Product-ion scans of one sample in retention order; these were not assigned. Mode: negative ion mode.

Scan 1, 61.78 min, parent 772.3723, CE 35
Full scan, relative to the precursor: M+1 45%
[261.1921,6943]  [276.0751,2517]  [347.3450,1508]  [380.3835,1033]  [408.3160,3621]  [528.4719,1017]  [555.3914,8018]  [610.4093,1202]  [643.2520,1187]  [685.3438,3264]  [687.4269,10000]  [700.4720,3223]  [728.5397,3838]  [754.5591,4419]

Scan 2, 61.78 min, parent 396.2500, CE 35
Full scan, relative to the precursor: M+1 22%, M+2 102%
[296.2570,1375]  [352.2812,10000]  [366.2741,5405]  [378.3791,666]

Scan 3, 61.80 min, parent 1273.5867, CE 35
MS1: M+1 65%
[863.5551,795]  [881.3923,847]  [923.3881,1172]  [967.4299,2761]  [1009.4957,1615]  [1025.5057,3398]  [1043.5237,2426]  [1051.5945,873]  [1061.4852,1099]  [1067.5801,1556]  [1085.4812,2303]  [1093.4666,1740]  [1213.5353,2357]  [1231.5190,10000]

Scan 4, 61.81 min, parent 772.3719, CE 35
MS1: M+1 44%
[261.1321,7207]  [276.0896,2478]  [347.3251,1467]  [408.2081,3096]  [555.3372,7373]  [610.4989,1259]  [643.3843,1086]  [656.4139,997]  [685.3752,4534]  [687.4571,10000]  [700.3178,3123]  [728.5188,2671]  [753.4659,1097]  [754.4459,2163]

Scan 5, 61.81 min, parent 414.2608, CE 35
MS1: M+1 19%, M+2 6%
[271.2982,517]  [297.2827,754]  [369.3327,698]  [370.3801,542]  [396.2972,10000]

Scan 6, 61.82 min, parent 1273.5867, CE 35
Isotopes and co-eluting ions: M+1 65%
[968.4553,2229]  [969.5226,1287]  [1010.3818,1665]  [1026.5505,2164]  [1027.4077,1163]  [1044.4980,2551]  [1045.5754,1132]  [1068.5461,1453]  [1086.4512,2058]  [1094.5864,1971]  [1214.5985,3589]  [1215.6882,1282]  [1232.5101,10000]  [1233.5234,5190]

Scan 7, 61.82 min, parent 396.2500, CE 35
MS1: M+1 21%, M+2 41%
[296.2467,1543]  [352.3341,10000]  [366.2864,3792]  [378.2184,434]

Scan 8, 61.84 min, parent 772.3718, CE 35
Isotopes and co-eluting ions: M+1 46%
[261.1263,7510]  [276.0589,1748]  [347.3376,1266]  [408.3128,3291]  [539.3376,1114]  [554.7630,900]  [555.3839,6924]  [610.3696,2357]  [656.3644,1270]  [685.3629,3755]  [687.3777,10000]  [700.4069,3542]  [728.5097,1816]  [754.4178,2573]

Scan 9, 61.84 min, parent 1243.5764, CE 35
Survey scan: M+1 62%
[863.5173,1310]  [871.6824,814]  [923.5361,1808]  [949.4189,843]  [967.4934,5264]  [977.5428,1125]  [995.6042,2720]  [1009.3940,2832]  [1013.6382,2554]  [1055.4875,1389]  [1093.5378,2067]  [1183.6368,2402]  [1201.4614,10000]  [1224.5574,1498]

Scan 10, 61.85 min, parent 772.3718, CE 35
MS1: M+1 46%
[261.1483,9141]  [276.0875,2937]  [408.3057,3977]  [555.3259,8418]  [556.4570,3083]  [610.3665,2089]  [685.3637,4153]  [686.4113,2812]  [687.4471,10000]  [688.4189,6094]  [700.4407,2678]  [701.4519,2111]  [728.4871,2715]  [754.5554,2136]

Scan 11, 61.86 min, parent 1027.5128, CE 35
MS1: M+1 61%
[488.3962,2773]  [594.5519,3735]  [639.6299,1918]  [668.4089,5962]  [709.5206,1688]  [973.9923,2367]  [983.4609,6924]  [985.6234,1550]  [987.2500,2666]  [997.0598,6699]  [998.0616,1885]  [1005.0916,4106]  [1009.2847,10000]  [1010.8712,1750]

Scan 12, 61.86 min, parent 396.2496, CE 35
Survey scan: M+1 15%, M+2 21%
[296.2509,1620]  [352.3130,10000]  [366.3876,3640]  [378.2612,439]

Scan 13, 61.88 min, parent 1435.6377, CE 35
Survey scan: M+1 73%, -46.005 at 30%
[1025.4353,1677]  [1187.6794,1633]  [1268.3792,1771]  [1273.7318,1598]  [1289.7207,1541]  [1375.4160,3274]  [1389.6697,3938]  [1390.5504,5327]  [1391.5309,10000]  [1392.6583,3489]  [1393.6057,3345]  [1399.8082,1511]  [1413.3447,1324]  [1417.3330,1931]

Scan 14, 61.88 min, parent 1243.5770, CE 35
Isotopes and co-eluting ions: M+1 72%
[871.5090,993]  [907.4257,844]  [923.4928,1497]  [967.5751,4087]  [995.4568,2417]  [1009.4601,2703]  [1013.5331,2720]  [1051.3804,936]  [1055.4717,1830]  [1093.3945,1068]  [1159.6155,953]  [1183.5750,2893]  [1201.5989,10000]  [1225.0171,924]

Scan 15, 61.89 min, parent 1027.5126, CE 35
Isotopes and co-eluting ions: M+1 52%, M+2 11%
[488.5550,2338]  [651.3334,2272]  [668.6123,3582]  [685.4736,2335]  [702.3750,2622]  [777.0845,3167]  [815.6082,2330]  [922.9948,5215]  [967.5728,4636]  [983.5950,2424]  [987.4803,3142]  [997.5560,2808]  [1005.4507,10000]  [1009.7935,4055]

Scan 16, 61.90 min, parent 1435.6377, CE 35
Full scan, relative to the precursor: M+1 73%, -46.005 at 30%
[1188.8350,4785]  [1206.7032,5264]  [1229.4424,6572]  [1248.6475,5151]  [1274.8424,3755]  [1335.0502,2456]  [1390.6140,2462]  [1391.6505,6226]  [1392.4414,3335]  [1393.3152,6655]  [1394.6176,10000]  [1400.5552,2524]  [1417.8075,7769]  [1418.7699,8696]

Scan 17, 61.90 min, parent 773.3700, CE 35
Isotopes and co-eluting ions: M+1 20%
[261.1717,10000]  [276.0886,2827]  [408.2999,3547]  [555.3382,6714]  [556.3144,3713]  [685.3467,4263]  [686.3553,4426]  [687.3566,9399]  [688.4733,5938]  [700.3696,1995]  [701.4183,3157]  [728.4209,1854]  [729.5381,2186]  [755.3954,2035]

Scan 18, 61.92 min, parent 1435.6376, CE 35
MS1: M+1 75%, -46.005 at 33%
[1187.5837,629]  [1267.4167,503]  [1329.2484,453]  [1373.7335,403]  [1375.9587,523]  [1389.5508,4646]  [1390.5637,10000]  [1391.5248,7407]  [1392.7205,1885]  [1393.6763,1409]  [1412.9722,844]  [1415.0848,472]  [1416.6320,974]  [1417.4460,956]

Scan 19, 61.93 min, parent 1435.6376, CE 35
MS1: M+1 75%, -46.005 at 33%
[1116.8408,3403]  [1229.2347,7310]  [1247.7405,3596]  [1248.6259,7822]  [1361.6995,3638]  [1369.6534,2815]  [1376.4133,4177]  [1390.5167,6816]  [1391.6488,7246]  [1392.5024,6538]  [1393.4233,6392]  [1394.4922,5898]  [1417.1940,10000]  [1418.0328,5864]

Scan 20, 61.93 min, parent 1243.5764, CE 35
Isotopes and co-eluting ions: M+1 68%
[863.5679,1129]  [871.6597,870]  [923.4846,2001]  [967.3584,6826]  [977.4868,895]  [995.5900,3125]  [1009.4546,2786]  [1013.5264,2588]  [1031.6682,803]  [1051.4504,1088]  [1055.4351,1207]  [1093.6200,2244]  [1183.4856,3442]  [1201.5065,10000]

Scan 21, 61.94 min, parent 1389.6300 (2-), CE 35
[923.5580,2102]  [967.4458,5122]  [995.5747,2025]  [1009.3287,2418]  [1093.4353,2490]  [1105.5558,1650]  [1123.5767,3452]  [1141.4779,10000]  [1159.4637,5093]  [1183.5201,4368]  [1201.5303,5469]  [1243.5295,1873]  [1347.6331,7559]  [1371.4871,5669]

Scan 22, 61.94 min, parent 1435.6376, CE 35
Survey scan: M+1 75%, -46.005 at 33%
[1095.7980,2211]  [1206.5375,3535]  [1291.7629,1874]  [1355.9412,6919]  [1359.5638,4553]  [1392.6792,6074]  [1393.9133,2002]  [1395.3705,2852]  [1402.6284,5518]  [1407.5537,4509]  [1410.3320,10000]  [1417.1105,4043]  [1419.0566,7192]  [1422.1456,4336]

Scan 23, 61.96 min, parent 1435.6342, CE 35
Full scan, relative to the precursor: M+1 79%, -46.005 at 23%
[877.6484,506]  [1187.3143,479]  [1205.3995,551]  [1247.5737,726]  [1273.2119,661]  [1333.7079,737]  [1375.5201,529]  [1389.5334,3665]  [1390.5908,10000]  [1391.6493,7788]  [1392.6299,3052]  [1393.4718,1084]  [1417.0414,558]  [1417.7601,444]

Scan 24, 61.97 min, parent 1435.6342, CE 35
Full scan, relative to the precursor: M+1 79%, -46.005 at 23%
[1187.3655,1562]  [1248.0493,1899]  [1271.4598,1105]  [1289.8745,1058]  [1290.5835,2107]  [1376.6820,1311]  [1390.4426,4683]  [1391.5078,6650]  [1392.7668,10000]  [1393.4955,1958]  [1394.6493,5249]  [1397.5537,1078]  [1416.9398,1179]  [1417.7582,2412]

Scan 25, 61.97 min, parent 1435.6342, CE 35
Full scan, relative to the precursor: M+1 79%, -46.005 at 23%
[992.6780,1619]  [1010.7743,1161]  [1046.5513,1086]  [1189.2990,1136]  [1207.6860,1255]  [1231.6021,1069]  [1236.4594,1528]  [1248.2920,2612]  [1334.3237,1383]  [1394.6483,1802]  [1406.6350,2793]  [1407.7073,1260]  [1410.2294,1300]  [1419.1161,10000]

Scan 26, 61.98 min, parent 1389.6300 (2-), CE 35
[923.4806,2228]  [967.5057,4587]  [995.4576,2091]  [1009.3541,1792]  [1093.4612,2869]  [1123.5410,3308]  [1141.5166,10000]  [1159.5997,5757]  [1183.5071,5449]  [1201.4375,4822]  [1243.4526,3398]  [1347.5444,6470]  [1371.5757,5054]  [1951.7855,6055]

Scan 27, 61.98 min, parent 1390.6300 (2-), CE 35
[967.4344,5034]  [1093.5087,4006]  [1123.4803,3972]  [1141.4880,9287]  [1142.6115,6509]  [1159.6133,6846]  [1160.6094,3152]  [1183.5193,3857]  [1201.5269,4319]  [1202.5310,3506]  [1347.5494,10000]  [1348.6252,6216]  [1371.5310,5435]  [1372.5217,3782]

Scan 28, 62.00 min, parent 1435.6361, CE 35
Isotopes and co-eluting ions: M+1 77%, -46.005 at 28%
[739.5995,3354]  [861.6054,4062]  [1010.5627,2415]  [1094.5991,2756]  [1188.6077,5405]  [1291.5789,3723]  [1332.5094,2362]  [1391.6342,4631]  [1392.4230,3789]  [1393.5082,10000]  [1395.6465,5405]  [1418.5487,3694]  [1419.3564,5552]  [1420.0397,2888]

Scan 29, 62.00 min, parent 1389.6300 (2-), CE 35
[923.4442,2201]  [967.4891,4417]  [995.5413,1851]  [997.5376,1129]  [1009.3756,1423]  [1093.4351,3225]  [1123.4838,3835]  [1141.5801,10000]  [1159.6135,5127]  [1183.4790,5039]  [1201.5071,5737]  [1243.4916,4109]  [1347.5270,7295]  [1371.5120,6724]

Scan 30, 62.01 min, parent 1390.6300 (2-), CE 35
[967.3684,4402]  [1093.4868,2605]  [1123.5415,4106]  [1141.5743,10000]  [1142.5999,3335]  [1159.5702,5620]  [1160.6367,2993]  [1183.4830,4719]  [1201.4630,5522]  [1202.6191,2656]  [1347.5059,7759]  [1348.5404,4399]  [1371.4651,5361]  [1372.4889,2986]

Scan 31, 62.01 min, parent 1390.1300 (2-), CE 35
[923.4642,1946]  [967.4108,4844]  [995.5854,2834]  [1009.1882,1874]  [1093.5066,2952]  [1105.5164,1826]  [1123.5110,4509]  [1141.5687,10000]  [1159.6082,6055]  [1183.5156,3826]  [1201.4133,5972]  [1243.4000,3655]  [1347.4882,8442]  [1371.5583,5532]

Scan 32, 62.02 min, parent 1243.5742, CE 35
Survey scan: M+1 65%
[923.6234,1246]  [967.3979,5200]  [968.5692,2539]  [995.4966,1721]  [1009.3242,2688]  [1010.4727,1036]  [1013.5884,1926]  [1014.5519,1068]  [1055.4109,988]  [1093.5667,2115]  [1183.5480,2026]  [1184.5269,1462]  [1201.4396,10000]  [1202.6359,5195]

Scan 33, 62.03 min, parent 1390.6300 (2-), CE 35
[967.4432,4646]  [1093.4918,3503]  [1123.5134,3987]  [1124.4292,4602]  [1141.5117,10000]  [1142.5068,6724]  [1159.5044,6558]  [1160.5890,4543]  [1201.5020,6572]  [1202.5469,4985]  [1347.4807,8730]  [1348.5428,9600]  [1371.4374,6357]  [1372.5256,5806]

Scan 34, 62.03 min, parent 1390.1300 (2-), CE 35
[923.6439,2476]  [967.4478,4800]  [997.6132,1998]  [1009.3010,2109]  [1093.4207,3765]  [1123.5297,4087]  [1141.5300,10000]  [1159.5718,8340]  [1183.5037,4272]  [1201.4523,6982]  [1243.5249,2886]  [1347.5150,8433]  [1371.6194,5352]  [1950.0636,9927]

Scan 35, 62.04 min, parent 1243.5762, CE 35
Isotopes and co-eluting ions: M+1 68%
[923.4039,1539]  [967.4353,6431]  [968.5337,3298]  [995.4868,3025]  [1009.3534,3184]  [1013.5654,3213]  [1014.5186,1152]  [1055.4827,1891]  [1093.4829,3040]  [1094.5543,1254]  [1183.5028,2827]  [1184.5720,1600]  [1201.5330,10000]  [1202.6456,5015]

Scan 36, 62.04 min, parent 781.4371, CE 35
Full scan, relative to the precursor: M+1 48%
[425.4395,1263]  [441.4893,800]  [453.4026,1443]  [473.4345,6392]  [541.5544,714]  [543.3539,892]  [569.3932,1461]  [587.7043,977]  [631.5320,10000]  [649.5433,536]  [736.8348,1093]  [762.5445,419]

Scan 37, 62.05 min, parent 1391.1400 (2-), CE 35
[967.5243,3921]  [1124.5291,3484]  [1141.5308,5229]  [1142.5664,7109]  [1159.6077,3743]  [1160.5507,4475]  [1184.4943,4668]  [1201.5061,4819]  [1202.5438,7212]  [1244.4692,2925]  [1347.5667,4500]  [1348.5537,10000]  [1371.4785,4229]  [1372.5280,4060]

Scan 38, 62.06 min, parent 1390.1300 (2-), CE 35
[923.5864,1935]  [967.5179,5493]  [995.5652,2920]  [997.5796,2000]  [1009.3787,2194]  [1093.4648,3872]  [1123.5110,5635]  [1141.5425,10000]  [1159.5277,8081]  [1183.5651,5132]  [1201.6128,6411]  [1243.4656,3271]  [1347.5526,9790]  [1371.4399,7764]

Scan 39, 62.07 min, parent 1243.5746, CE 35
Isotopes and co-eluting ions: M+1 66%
[923.4424,1832]  [967.4622,7153]  [968.5619,2781]  [995.4370,2593]  [996.4504,1595]  [1009.3337,3599]  [1010.4625,1763]  [1014.4862,1545]  [1055.4619,1895]  [1093.5005,2394]  [1183.4727,3076]  [1184.5403,1556]  [1201.5461,10000]  [1202.6138,6328]

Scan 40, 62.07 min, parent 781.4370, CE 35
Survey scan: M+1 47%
[453.5094,1763]  [473.4720,4346]  [541.4649,720]  [543.5609,1465]  [569.5518,1371]  [587.5031,873]  [631.4779,10000]  [649.6301,919]  [736.3665,632]  [737.4244,1340]  [750.0353,471]

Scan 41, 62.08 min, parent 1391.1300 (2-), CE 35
[967.4462,3140]  [968.4637,3816]  [1124.4989,3059]  [1141.5288,6445]  [1142.5460,8984]  [1159.4968,3691]  [1160.5129,5698]  [1184.4559,3721]  [1201.5458,4995]  [1202.5815,4832]  [1347.5923,6338]  [1348.5571,10000]  [1371.4735,3364]  [1372.4491,6011]

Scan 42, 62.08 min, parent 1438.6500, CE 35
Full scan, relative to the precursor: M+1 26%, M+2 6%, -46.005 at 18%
[1044.7419,7627]  [1190.8071,5645]  [1223.1560,5840]  [1250.5837,5103]  [1289.9769,5103]  [1290.7272,4407]  [1378.9198,5391]  [1394.7161,7935]  [1397.0114,6021]  [1398.2065,5000]  [1407.5316,4963]  [1411.1808,5796]  [1419.9327,10000]  [1428.1119,5239]

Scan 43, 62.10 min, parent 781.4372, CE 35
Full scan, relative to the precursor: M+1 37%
[453.5042,1550]  [473.3699,5205]  [541.5016,983]  [543.5568,1226]  [569.4639,1063]  [587.4077,607]  [631.4461,10000]  [736.8066,427]  [737.6413,851]

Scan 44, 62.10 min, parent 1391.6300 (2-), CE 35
[967.4733,3008]  [968.4503,3125]  [1094.5359,2908]  [1124.5664,3318]  [1141.7847,4436]  [1142.5940,7656]  [1143.6562,3613]  [1160.5842,4353]  [1184.4839,3889]  [1202.6084,5503]  [1348.5747,10000]  [1349.6223,4290]  [1372.5393,7119]  [1996.1628,8394]

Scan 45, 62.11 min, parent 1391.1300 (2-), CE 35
[967.4271,3760]  [968.4789,4614]  [1123.4885,3879]  [1124.4456,4062]  [1141.5327,4795]  [1142.5366,9482]  [1159.4976,3369]  [1160.6206,5781]  [1184.4753,4492]  [1201.5083,3318]  [1202.5155,5513]  [1347.5627,6812]  [1348.5291,10000]  [1372.4191,7144]

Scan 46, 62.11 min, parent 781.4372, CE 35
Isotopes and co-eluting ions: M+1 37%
[425.4898,784]  [453.5283,1410]  [473.3849,5146]  [474.4650,2036]  [543.5974,1016]  [569.2271,553]  [570.5234,582]  [587.4725,549]  [630.8194,496]  [631.4786,10000]  [632.5833,4846]  [649.3998,532]  [737.7752,954]  [738.5590,452]

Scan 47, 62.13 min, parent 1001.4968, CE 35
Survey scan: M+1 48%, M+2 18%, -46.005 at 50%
[475.3601,3076]  [554.1840,1155]  [560.4677,4841]  [569.4229,1725]  [575.5782,3135]  [685.7906,4089]  [751.8363,1083]  [878.8069,1199]  [883.5326,2976]  [901.8645,1691]  [956.9261,3955]  [957.8796,1420]  [971.3076,1349]  [983.4177,10000]

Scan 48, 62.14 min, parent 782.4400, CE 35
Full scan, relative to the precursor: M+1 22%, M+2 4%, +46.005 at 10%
[425.4231,936]  [453.3692,1884]  [454.4169,513]  [473.3950,6055]  [474.5054,1442]  [541.4773,804]  [543.4537,761]  [587.5651,757]  [631.4294,10000]  [632.5001,4370]  [737.3952,583]  [738.4667,845]  [763.5381,530]  [764.3857,515]

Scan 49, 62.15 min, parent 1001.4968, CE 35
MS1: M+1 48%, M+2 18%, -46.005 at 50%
[390.2539,4456]  [561.4376,5098]  [758.5637,4546]  [788.2344,3350]  [861.6627,3262]  [902.5948,4956]  [933.1160,6235]  [954.7069,6772]  [957.5155,5132]  [958.9435,5596]  [969.1385,6948]  [971.8341,10000]  [972.7904,8672]  [980.5281,4502]

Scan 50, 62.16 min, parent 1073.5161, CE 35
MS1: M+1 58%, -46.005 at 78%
[588.6718,2156]  [746.7924,1536]  [840.7997,2463]  [841.5988,1416]  [861.3517,1301]  [943.5874,1268]  [982.2649,1234]  [1011.5903,2419]  [1028.7318,4202]  [1031.6941,3020]  [1041.6782,2135]  [1042.6880,1733]  [1054.6318,6787]  [1055.5582,10000]

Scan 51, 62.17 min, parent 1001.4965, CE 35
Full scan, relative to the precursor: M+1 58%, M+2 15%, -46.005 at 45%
[454.4973,4714]  [560.3228,9839]  [592.2258,2798]  [625.5697,2703]  [707.5243,3823]  [768.2524,2646]  [805.5269,4839]  [880.3441,6431]  [913.4921,3569]  [916.5322,3977]  [957.4873,4412]  [971.3517,3845]  [983.6624,10000]  [992.1746,2354]

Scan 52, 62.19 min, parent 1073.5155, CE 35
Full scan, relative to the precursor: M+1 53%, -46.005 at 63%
[641.4496,2220]  [657.4509,1984]  [672.7067,1954]  [747.4128,2245]  [784.5803,2291]  [840.3701,3582]  [929.8123,2473]  [942.2299,4304]  [1010.4226,3499]  [1011.7330,4138]  [1028.4108,3750]  [1054.3973,4924]  [1055.6074,10000]  [1056.3408,2253]

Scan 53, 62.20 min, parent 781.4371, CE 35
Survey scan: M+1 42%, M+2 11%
[425.3514,655]  [453.4078,1288]  [473.5195,3342]  [474.5089,2178]  [543.4462,1309]  [569.6227,1028]  [570.5469,630]  [587.5536,549]  [631.4789,10000]  [632.4139,3455]  [737.4019,1283]  [738.4522,614]  [752.6036,594]  [763.4211,488]

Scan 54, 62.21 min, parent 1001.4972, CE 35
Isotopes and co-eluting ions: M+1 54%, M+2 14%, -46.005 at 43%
[560.3704,1967]  [610.6738,1322]  [831.4155,2534]  [873.5609,3684]  [900.5762,1543]  [914.7968,1674]  [938.7264,1484]  [943.7733,2136]  [956.5271,1691]  [958.7915,2159]  [971.3073,4121]  [972.7317,10000]  [983.6311,2517]  [984.6119,6152]

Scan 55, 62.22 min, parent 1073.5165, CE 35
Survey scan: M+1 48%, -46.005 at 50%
[657.3056,2551]  [713.2288,1338]  [840.4911,3315]  [908.4255,1462]  [913.5900,1362]  [942.8346,1642]  [971.5953,1519]  [1011.5356,1763]  [1029.0341,2827]  [1048.0464,1456]  [1050.7537,3796]  [1054.4646,3230]  [1055.2661,10000]  [1057.4509,1399]

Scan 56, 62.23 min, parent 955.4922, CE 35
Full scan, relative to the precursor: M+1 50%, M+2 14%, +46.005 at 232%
[423.5130,1010]  [451.4319,1328]  [471.4417,4753]  [523.3809,828]  [539.4913,4702]  [585.5106,1245]  [611.3261,1159]  [629.5117,3347]  [747.4494,2324]  [765.6187,718]  [809.4688,3528]  [893.6041,2776]  [936.6896,1266]  [937.4206,10000]

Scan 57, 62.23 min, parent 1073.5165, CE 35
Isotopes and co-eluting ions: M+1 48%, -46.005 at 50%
[610.4968,1827]  [841.4709,2474]  [928.3748,1382]  [934.6420,2113]  [954.4950,2603]  [960.4736,2275]  [1011.5680,1687]  [1012.9758,2297]  [1030.5544,4492]  [1038.6533,2974]  [1044.9142,2014]  [1054.6997,1764]  [1055.7842,9497]  [1056.6735,10000]

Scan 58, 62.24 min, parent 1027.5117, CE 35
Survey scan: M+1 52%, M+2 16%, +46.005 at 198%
[983.4905,10000]  [1009.5286,893]

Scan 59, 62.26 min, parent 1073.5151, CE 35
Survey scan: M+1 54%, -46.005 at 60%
[511.3691,2349]  [603.0015,2493]  [656.4866,3000]  [869.7074,1985]  [943.8640,1921]  [977.8198,2428]  [995.1191,3608]  [1029.8712,2100]  [1030.8319,4055]  [1037.5464,1798]  [1055.9221,10000]  [1056.6606,4321]  [1058.6407,4346]  [1059.2896,3069]

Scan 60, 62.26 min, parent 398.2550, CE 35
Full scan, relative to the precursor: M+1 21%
[311.3248,490]  [368.2733,10000]  [380.2979,710]

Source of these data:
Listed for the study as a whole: food metagenome, blank sample
Acquired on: LTQ-FT (Thermo Fisher Scientific)
Run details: food: Natto; organism: food metagenome
Study: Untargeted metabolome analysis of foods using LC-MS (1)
